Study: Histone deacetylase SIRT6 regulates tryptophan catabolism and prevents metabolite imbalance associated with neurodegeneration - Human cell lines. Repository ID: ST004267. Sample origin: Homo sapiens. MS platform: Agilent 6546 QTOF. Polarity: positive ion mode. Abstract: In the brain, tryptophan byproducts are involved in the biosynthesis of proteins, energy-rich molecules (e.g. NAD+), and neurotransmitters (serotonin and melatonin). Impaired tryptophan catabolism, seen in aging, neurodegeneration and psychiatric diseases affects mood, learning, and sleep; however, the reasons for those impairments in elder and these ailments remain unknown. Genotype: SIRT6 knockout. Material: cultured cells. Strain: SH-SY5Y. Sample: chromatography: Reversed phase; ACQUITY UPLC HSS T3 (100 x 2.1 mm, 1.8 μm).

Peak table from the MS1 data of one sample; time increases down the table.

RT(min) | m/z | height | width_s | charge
3.18 | 485.060 | 1.7e4 | 5 | -
3.18 | 84.080 | 1.6e4 | 10 | -
3.18 | 229.995 | 1.6e4 | 6 | -
3.20 | 380.148 | 5.5e4 | 6 | -
3.20 | 273.105 | 3.0e4 | 5 | -
3.20 | 360.079 | 3.0e4 | 8 | -
3.20 | 288.191 | 3.0e4 | 6 | -
3.20 | 147.113 | 2.6e4 | 83 | -
3.20 | 106.515 | 2.6e4 | 9 | -
3.20 | 246.040 | 2.3e4 | 5 | -
3.20 | 403.229 | 2.1e4 | 6 | -
3.20 | 208.100 | 2.0e4 | 8 | -
3.20 | 664.002 | 2.0e4 | 8 | -
3.20 | 413.202 | 1.8e4 | 10 | -
3.20 | 868.960 | 1.7e4 | 6 | -
3.20 | 405.008 | 1.6e4 | 44 | -
3.20 | 197.078 | 1.6e4 | 6 | -
3.22 | 199.057 | 1.4e5 | 6 | 1
3.22 | 276.180 | 1.2e5 | 6 | 1
3.22 | 367.149 | 8.4e4 | 6 | -
3.22 | 509.004 | 4.2e4 | 46 | 1
3.22 | 133.058 | 3.3e4 | 10 | -
3.22 | 177.022 | 3.2e4 | 9 | -
3.22 | 304.150 | 2.8e4 | 6 | 1
3.22 | 196.045 | 2.7e4 | 14 | -
3.22 | 215.031 | 1.8e4 | 6 | -
3.22 | 490.213 | 1.6e4 | 8 | -
3.24 | 368.142 | 1.0e5 | 6 | 1
3.24 | 274.164 | 9.7e4 | 6 | 1
3.24 | 279.100 | 6.9e4 | 6 | 1
3.24 | 198.995 | 5.6e4 | 13 | -
3.26 | 425.202 | 5.1e4 | 14 | 1
3.26 | 346.160 | 4.5e4 | 6 | 1
3.26 | 217.154 | 4.5e4 | 6 | -
3.26 | 234.971 | 4.2e4 | 13 | -
3.26 | 256.953 | 3.7e4 | 14 | -
3.26 | 376.170 | 1.7e4 | 8 | -
3.26 | 235.110 | 1.6e4 | 6 | -
3.28 | 267.097 | 4.2e4 | 8 | -
3.28 | 172.956 | 2.7e4 | 45 | -
3.28 | 289.079 | 2.2e4 | 8 | -
3.28 | 348.175 | 2.1e4 | 6 | -
3.30 | 117.054 | 7.9e4 | 5 | -
3.30 | 161.018 | 7.8e4 | 5 | -
3.30 | 89.506 | 5.8e4 | 39 | -
3.30 | 279.133 | 3.8e4 | 6 | -
3.30 | 216.626 | 3.2e4 | 5 | 2
3.30 | 61.039 | 2.9e4 | 24 | -
3.30 | 90.507 | 2.5e4 | 41 | -
3.30 | 194.117 | 2.4e4 | 45 | -
3.30 | 347.142 | 2.3e4 | 5 | -
3.30 | 57.070 | 2.3e4 | 41 | -
3.30 | 628.900 | 2.0e4 | 8 | -
3.30 | 60.044 | 1.9e4 | 31 | -
3.30 | 65.012 | 1.9e4 | 28 | -
3.33 | 606.919 | 9.9e4 | 10 | -
3.33 | 90.976 | 7.5e4 | 11 | -
3.33 | 262.164 | 7.4e4 | 5 | -
3.33 | 81.520 | 6.1e4 | 13 | -
3.33 | 301.474 | 5.6e4 | 10 | 2
3.33 | 394.127 | 4.4e4 | 8 | -
3.33 | 299.471 | 3.3e4 | 5 | -
3.33 | 595.929 | 2.4e4 | 8 | -
3.33 | 321.987 | 2.4e4 | 9 | -
3.33 | 578.923 | 2.2e4 | 10 | -
3.33 | 448.702 | 2.1e4 | 5 | -
3.33 | 140.903 | 2.1e4 | 6 | -
3.33 | 408.106 | 1.8e4 | 10 | -
3.35 | 421.174 | 5.5e4 | 5 | -
3.35 | 338.131 | 4.7e4 | 8 | -
3.35 | 208.099 | 2.5e4 | 5 | -
3.35 | 302.170 | 1.8e4 | 5 | -
3.35 | 228.097 | 1.7e4 | 5 | -
3.37 | 367.197 | 1.1e5 | 9 | 1
3.37 | 219.133 | 7.8e4 | 4 | -
3.37 | 481.228 | 4.3e4 | 5 | -
3.37 | 316.149 | 3.5e4 | 8 | -
3.37 | 330.165 | 2.5e4 | 5 | -
3.37 | 153.138 | 2.4e4 | 8 | -
3.39 | 243.170 | 1.1e5 | 5 | -
3.39 | 166.279 | 9.8e4 | 13 | -
3.39 | 295.128 | 8.0e4 | 6 | 1
3.39 | 282.142 | 8.0e4 | 6 | -
3.39 | 449.223 | 7.9e4 | 5 | 1
3.39 | 471.205 | 7.5e4 | 5 | -
3.39 | 226.024 | 3.9e4 | 16 | -
3.39 | 166.454 | 1.9e4 | 14 | -
3.39 | 166.574 | 1.9e4 | 11 | -
3.39 | 241.115 | 1.8e4 | 6 | -
3.39 | 166.524 | 1.7e4 | 13 | -
3.41 | 289.090 | 7.8e4 | 6 | -
3.41 | 771.231 | 6.1e4 | 8 | 1
3.41 | 246.144 | 5.1e4 | 6 | -
3.41 | 455.068 | 4.7e4 | 10 | 1
3.41 | 375.128 | 4.3e4 | 10 | 1
3.41 | 746.119 | 4.1e4 | 13 | 1
3.41 | 166.351 | 3.7e4 | 14 | -
3.41 | 550.162 | 3.5e4 | 9 | 1
3.41 | 700.087 | 3.3e4 | 9 | 1
3.41 | 613.152 | 3.2e4 | 10 | 2
3.41 | 166.878 | 3.1e4 | 10 | -
3.41 | 166.854 | 2.9e4 | 9 | -
3.41 | 258.110 | 2.8e4 | 24 | -
3.41 | 268.126 | 2.6e4 | 6 | -
3.41 | 166.831 | 2.6e4 | 10 | -
3.41 | 454.169 | 2.6e4 | 5 | -
3.41 | 189.080 | 2.5e4 | 11 | -
3.41 | 166.438 | 2.4e4 | 13 | -
3.41 | 887.148 | 2.2e4 | 9 | 1
3.41 | 892.073 | 2.1e4 | 11 | -
3.41 | 144.102 | 2.1e4 | 11 | -
3.41 | 166.775 | 2.0e4 | 11 | -
3.41 | 166.786 | 2.0e4 | 10 | -
3.41 | 168.074 | 1.9e4 | 9 | -
3.41 | 168.049 | 1.8e4 | 10 | -
3.41 | 167.373 | 1.8e4 | 10 | -
3.41 | 249.125 | 1.7e4 | 6 | -
3.41 | 166.712 | 1.7e4 | 10 | -
3.41 | 540.194 | 1.6e4 | 11 | 1
3.41 | 168.006 | 1.6e4 | 9 | -
3.43 | 642.129 | 1.0e5 | 9 | 1
3.43 | 77.038 | 9.8e4 | 13 | 1
3.43 | 195.122 | 7.2e4 | 6 | -
3.43 | 518.212 | 5.5e4 | 9 | 1
3.43 | 739.026 | 5.2e4 | 14 | 1
3.43 | 534.190 | 5.1e4 | 10 | 1
3.43 | 148.078 | 5.0e4 | 29 | -
3.43 | 297.180 | 4.7e4 | 13 | 1
3.43 | 829.190 | 4.6e4 | 8 | 1
3.43 | 166.883 | 3.3e4 | 10 | -
3.43 | 93.070 | 3.1e4 | 10 | -
3.43 | 717.044 | 3.1e4 | 14 | 1
3.43 | 121.077 | 2.7e4 | 15 | -
3.43 | 572.144 | 2.7e4 | 10 | 1
3.43 | 166.842 | 2.6e4 | 10 | -
3.43 | 166.813 | 2.4e4 | 10 | -
3.43 | 166.825 | 2.4e4 | 10 | -
3.43 | 685.280 | 2.3e4 | 9 | 1
3.43 | 121.065 | 2.0e4 | 11 | -
3.43 | 761.008 | 1.8e4 | 15 | -
3.43 | 166.489 | 1.8e4 | 14 | -
3.43 | 433.087 | 1.7e4 | 15 | -
3.43 | 168.024 | 1.6e4 | 6 | -
3.43 | 168.035 | 1.6e4 | 9 | -
3.45 | 166.334 | 4.9e4 | 13 | 3
3.45 | 203.139 | 4.8e4 | 8 | -
3.45 | 166.368 | 4.4e4 | 13 | -
3.45 | 166.323 | 4.3e4 | 13 | 3
3.45 | 166.313 | 4.1e4 | 13 | -
3.45 | 166.864 | 3.1e4 | 9 | -
3.45 | 166.889 | 3.1e4 | 10 | -
3.45 | 166.874 | 3.0e4 | 10 | -
3.45 | 935.034 | 3.0e4 | 13 | 1
3.45 | 649.070 | 2.6e4 | 13 | 1
3.45 | 105.070 | 2.6e4 | 13 | -
3.45 | 387.121 | 2.3e4 | 5 | -
3.45 | 244.025 | 1.7e4 | 6 | -
3.45 | 399.142 | 1.7e4 | 15 | -
3.47 | 166.300 | 6.7e4 | 13 | 2
3.47 | 166.290 | 5.8e4 | 11 | 2
3.47 | 891.070 | 5.1e4 | 14 | -
3.47 | 913.052 | 3.5e4 | 13 | -
3.47 | 166.385 | 2.6e4 | 14 | -
3.49 | 421.060 | 1.7e4 | 13 | -
3.49 | 912.309 | 1.6e4 | 8 | 1
3.51 | 725.992 | 4.4e4 | 16 | 1
3.51 | 280.129 | 1.6e4 | 10 | -
3.56 | 259.068 | 1.2e5 | 6 | 1
3.56 | 138.031 | 1.0e5 | 6 | -
3.56 | 231.170 | 5.0e4 | 6 | -
3.56 | 476.227 | 3.4e4 | 8 | -
3.56 | 275.042 | 2.8e4 | 6 | -
3.56 | 101.072 | 2.5e4 | 6 | -
3.56 | 287.136 | 2.2e4 | 5 | -
3.56 | 123.069 | 1.9e4 | 5 | -
3.56 | 190.045 | 1.8e4 | 6 | -
3.56 | 101.086 | 1.7e4 | 6 | -
3.58 | 251.077 | 6.1e4 | 6 | -
3.58 | 416.156 | 5.6e4 | 5 | -
3.58 | 163.084 | 2.9e4 | 8 | -
3.58 | 281.050 | 2.5e4 | 6 | -
3.58 | 289.032 | 2.4e4 | 6 | -
3.60 | 174.112 | 1.1e5 | 8 | -
3.60 | 392.181 | 6.9e4 | 6 | 1
3.60 | 416.111 | 5.5e4 | 6 | 1
3.60 | 273.059 | 3.6e4 | 6 | -
3.60 | 268.008 | 3.5e4 | 11 | -
3.60 | 151.035 | 2.8e4 | 18 | -
3.60 | 428.147 | 2.2e4 | 6 | -
3.62 | 231.074 | 5.1e4 | 6 | 1
3.62 | 192.065 | 4.8e4 | 8 | -
3.62 | 260.160 | 4.5e4 | 8 | -
3.62 | 249.084 | 4.4e4 | 8 | -
3.62 | 227.102 | 4.0e4 | 6 | -
3.62 | 285.051 | 3.7e4 | 5 | -
3.62 | 578.923 | 2.7e4 | 15 | 1
3.62 | 449.223 | 2.3e4 | 9 | -
3.62 | 421.174 | 2.1e4 | 13 | -
3.62 | 172.956 | 2.0e4 | 13 | -
3.62 | 348.169 | 1.6e4 | 8 | -
3.62 | 255.131 | 1.6e4 | 9 | -
3.64 | 233.149 | 1.3e5 | 10 | 1
3.64 | 161.018 | 9.2e4 | 9 | 1
3.64 | 308.121 | 2.4e4 | 10 | -
3.64 | 286.139 | 1.6e4 | 9 | -
3.66 | 90.976 | 8.1e4 | 14 | -
3.66 | 573.947 | 5.4e4 | 29 | 1
3.66 | 185.077 | 4.8e4 | 8 | -
3.66 | 203.052 | 4.8e4 | 14 | -
3.66 | 325.175 | 4.0e4 | 6 | -
3.66 | 206.138 | 3.9e4 | 5 | -
3.66 | 82.945 | 3.8e4 | 9 | -
3.66 | 228.120 | 2.9e4 | 5 | -
3.66 | 246.144 | 2.0e4 | 6 | -
3.66 | 243.074 | 1.9e4 | 8 | -
3.66 | 310.175 | 1.6e4 | 9 | -
3.68 | 234.079 | 1.1e5 | 6 | 1
3.68 | 80.948 | 1.1e5 | 11 | -
3.68 | 160.097 | 1.1e5 | 6 | -
3.68 | 231.083 | 7.8e4 | 6 | -
3.68 | 198.052 | 2.4e4 | 5 | -
3.68 | 307.082 | 2.2e4 | 13 | 2
3.68 | 138.906 | 2.2e4 | 8 | -
3.68 | 96.921 | 2.2e4 | 11 | -
3.68 | 125.986 | 2.0e4 | 19 | -
3.68 | 628.900 | 1.9e4 | 11 | -
3.70 | 401.189 | 1.1e5 | 5 | -
3.70 | 283.074 | 5.3e4 | 5 | -
3.70 | 333.105 | 5.1e4 | 5 | -
3.70 | 376.171 | 1.8e4 | 6 | -
3.70 | 152.107 | 1.8e4 | 5 | -
3.70 | 158.081 | 1.8e4 | 8 | -
3.72 | 399.173 | 5.4e4 | 5 | 1
3.72 | 187.094 | 4.5e4 | 6 | -
3.72 | 194.048 | 2.8e4 | 5 | -
3.72 | 429.160 | 2.0e4 | 4 | -
3.74 | 552.214 | 1.8e4 | 6 | -
3.76 | 780.023 | 1.0e5 | 10 | 1
3.76 | 189.123 | 9.8e4 | 10 | 1
3.76 | 202.107 | 9.7e4 | 6 | 1
3.76 | 746.265 | 9.3e4 | 6 | 1
3.76 | 493.147 | 8.5e4 | 6 | 1
3.76 | 150.049 | 7.3e4 | 10 | 2
3.76 | 696.284 | 6.8e4 | 6 | 1
3.76 | 990.185 | 6.3e4 | 6 | 1
3.76 | 727.112 | 6.1e4 | 6 | 1
3.76 | 158.035 | 6.0e4 | 10 | 2
3.76 | 239.091 | 6.0e4 | 6 | 2
3.76 | 59.049 | 5.9e4 | 6 | -
3.76 | 146.165 | 5.6e4 | 103 | -
3.76 | 463.187 | 4.8e4 | 6 | -
3.76 | 220.326 | 4.8e4 | 6 | -
3.76 | 231.102 | 4.6e4 | 6 | 2
3.76 | 521.147 | 4.4e4 | 8 | 1
3.76 | 425.165 | 4.3e4 | 10 | 1
3.76 | 999.133 | 4.1e4 | 6 | -
3.76 | 987.357 | 3.4e4 | 6 | -
3.76 | 408.233 | 3.4e4 | 6 | -
3.76 | 390.515 | 3.4e4 | 10 | 2
3.76 | 680.307 | 3.2e4 | 6 | 1
3.76 | 90.055 | 3.2e4 | 9 | -
3.76 | 461.511 | 3.1e4 | 6 | -
3.76 | 184.096 | 3.1e4 | 10 | -
3.76 | 247.077 | 3.0e4 | 6 | -
3.76 | 135.101 | 3.0e4 | 6 | -
3.76 | 117.091 | 2.8e4 | 6 | -
3.76 | 220.341 | 2.5e4 | 6 | -
3.76 | 220.361 | 2.4e4 | 6 | -
3.76 | 740.255 | 2.4e4 | 6 | -
3.76 | 156.042 | 2.3e4 | 8 | -
3.76 | 335.180 | 2.2e4 | 13 | 1
3.76 | 315.063 | 2.1e4 | 9 | -
3.76 | 762.239 | 2.0e4 | 6 | -
3.76 | 388.168 | 1.9e4 | 11 | -
3.76 | 210.196 | 1.9e4 | 6 | -
3.76 | 152.128 | 1.8e4 | 5 | -
3.76 | 367.171 | 1.7e4 | 8 | -
3.76 | 366.186 | 1.7e4 | 10 | -
3.76 | 718.266 | 1.6e4 | 6 | -
3.78 | 142.060 | 6.8e4 | 10 | -
3.78 | 129.536 | 1.9e4 | 10 | -
3.78 | 804.224 | 1.8e4 | 8 | 1
3.81 | 771.076 | 8.5e4 | 10 | 1
3.81 | 280.055 | 4.4e4 | 11 | 1
3.81 | 802.005 | 4.3e4 | 10 | 1
3.81 | 299.091 | 1.8e4 | 11 | -
3.81 | 238.107 | 1.8e4 | 5 | -
3.83 | 219.133 | 1.0e5 | 8 | -
3.83 | 300.058 | 8.7e4 | 11 | -
3.83 | 209.128 | 3.8e4 | 5 | 1
3.83 | 384.114 | 3.5e4 | 8 | 1
3.83 | 302.055 | 3.0e4 | 11 | -
3.83 | 439.218 | 2.5e4 | 19 | 1
3.83 | 563.132 | 2.4e4 | 10 | -
3.85 | 322.040 | 5.4e4 | 8 | -
3.85 | 793.057 | 2.8e4 | 9 | 1
3.85 | 324.037 | 1.8e4 | 8 | -
3.87 | 184.169 | 5.8e4 | 8 | 1
3.87 | 197.128 | 2.0e4 | 6 | -
3.89 | 174.149 | 6.6e4 | 8 | 1
3.91 | 551.966 | 1.2e5 | 113 | 1
3.91 | 132.076 | 9.8e4 | 40 | -
3.91 | 307.082 | 2.2e4 | 155 | -
3.93 | 483.120 | 9.7e4 | 8 | 1
3.93 | 134.045 | 3.8e4 | 157 | -
3.93 | 220.106 | 2.0e4 | 6 | -
3.95 | 146.117 | 7.6e4 | 8 | -
3.95 | 243.133 | 7.1e4 | 8 | 1
3.95 | 509.005 | 5.0e4 | 167 | -
3.95 | 283.126 | 4.5e4 | 6 | 1
3.97 | 80.948 | 1.1e5 | 123 | -
3.97 | 246.144 | 5.2e4 | 9 | -
3.97 | 82.945 | 3.8e4 | 109 | -
3.97 | 101.059 | 1.9e4 | 9 | -
3.99 | 449.222 | 9.9e4 | 10 | 1
3.99 | 573.947 | 5.2e4 | 91 | -
3.99 | 169.058 | 4.1e4 | 66 | -
3.99 | 96.921 | 2.3e4 | 101 | -
3.99 | 515.281 | 2.1e4 | 8 | -
4.01 | 220.129 | 3.8e4 | 6 | -
4.01 | 595.929 | 2.9e4 | 101 | 1
4.01 | 269.110 | 2.6e4 | 8 | -
4.01 | 98.984 | 1.8e4 | 25 | -
4.01 | 140.903 | 1.8e4 | 101 | -
4.01 | 471.204 | 1.6e4 | 11 | -
4.04 | 407.158 | 3.9e4 | 8 | 1
4.04 | 106.050 | 2.2e4 | 174 | -
4.06 | 90.976 | 8.5e4 | 157 | -
4.06 | 171.062 | 6.5e4 | 6 | -
4.06 | 180.063 | 4.6e4 | 26 | 1
4.06 | 291.069 | 4.4e4 | 8 | 1
4.06 | 158.081 | 3.8e4 | 18 | -
4.06 | 269.087 | 2.7e4 | 8 | -
4.08 | 488.685 | 6.7e4 | 11 | 2
4.08 | 237.123 | 3.5e4 | 8 | -
4.08 | 499.675 | 3.1e4 | 11 | 2
4.08 | 138.906 | 2.7e4 | 89 | -
4.10 | 578.922 | 3.2e4 | 157 | -
4.10 | 281.149 | 2.8e4 | 14 | 1
4.10 | 296.135 | 2.2e4 | 6 | -
4.10 | 247.114 | 1.6e4 | 6 | -
4.12 | 183.610 | 2.6e4 | 8 | -
4.12 | 628.900 | 2.4e4 | 155 | 1
4.12 | 440.165 | 1.9e4 | 8 | -
4.12 | 106.026 | 1.6e4 | 169 | -
4.14 | 268.152 | 2.6e4 | 9 | 2
4.14 | 510.006 | 1.6e4 | 164 | -
4.16 | 279.133 | 4.3e4 | 13 | 1
4.18 | 345.673 | 1.7e4 | 10 | 2
4.20 | 292.102 | 1.4e5 | 8 | 1
4.20 | 578.302 | 8.5e4 | 8 | 1
4.20 | 538.210 | 7.4e4 | 8 | 2
4.20 | 740.354 | 7.0e4 | 8 | 1
4.20 | 454.154 | 6.7e4 | 8 | 1
4.20 | 549.201 | 3.1e4 | 8 | 2
4.20 | 170.081 | 2.6e4 | 8 | -
4.20 | 274.091 | 2.4e4 | 8 | -
4.20 | 535.204 | 2.2e4 | 8 | 2
4.20 | 229.165 | 2.2e4 | 5 | -
4.22 | 333.176 | 2.2e4 | 10 | -
4.22 | 176.073 | 1.9e4 | 10 | -
4.24 | 564.196 | 1.0e5 | 11 | 2
4.24 | 575.187 | 2.2e4 | 13 | 2
4.24 | 563.692 | 1.9e4 | 13 | -
4.27 | 233.149 | 9.5e4 | 9 | 1
4.27 | 552.701 | 1.7e4 | 14 | -
4.29 | 223.107 | 1.3e5 | 8 | 1
4.29 | 203.139 | 1.2e5 | 9 | 1
4.29 | 196.096 | 1.0e5 | 8 | 1
4.29 | 417.244 | 8.0e4 | 8 | 1
4.29 | 317.181 | 1.6e4 | 10 | -
4.31 | 301.125 | 3.3e4 | 6 | -
4.31 | 549.970 | 1.9e4 | 155 | -
4.33 | 135.101 | 1.2e5 | 8 | 1
4.33 | 152.128 | 8.6e4 | 8 | 1
4.33 | 117.091 | 8.3e4 | 8 | -
4.33 | 173.057 | 6.7e4 | 8 | 1
4.35 | 166.158 | 2.4e4 | 9 | -
4.35 | 173.092 | 2.2e4 | 6 | -
4.35 | 291.069 | 2.0e4 | 8 | -
4.35 | 201.073 | 1.9e4 | 8 | -
4.35 | 199.057 | 1.8e4 | 6 | -
4.37 | 211.105 | 5.0e4 | 9 | 1
4.37 | 344.181 | 3.0e4 | 14 | 1
4.37 | 332.094 | 2.1e4 | 43 | -
4.37 | 285.051 | 2.0e4 | 8 | -
4.39 | 100.112 | 8.2e4 | 8 | -
4.41 | 229.154 | 7.1e4 | 8 | -
4.41 | 193.131 | 4.4e4 | 8 | 2
4.41 | 259.632 | 2.6e4 | 11 | 2
4.43 | 101.059 | 3.1e4 | 8 | -
4.47 | 617.727 | 9.2e4 | 9 | 2
4.47 | 628.717 | 4.7e4 | 8 | 2
4.47 | 299.099 | 1.9e4 | 8 | -
4.49 | 361.171 | 1.7e4 | 9 | -
4.52 | 228.084 | 1.0e5 | 6 | 1
4.52 | 302.170 | 4.9e4 | 9 | 2
4.52 | 233.168 | 3.3e4 | 8 | -
4.52 | 322.137 | 3.2e4 | 10 | 1
4.52 | 254.136 | 2.4e4 | 8 | -
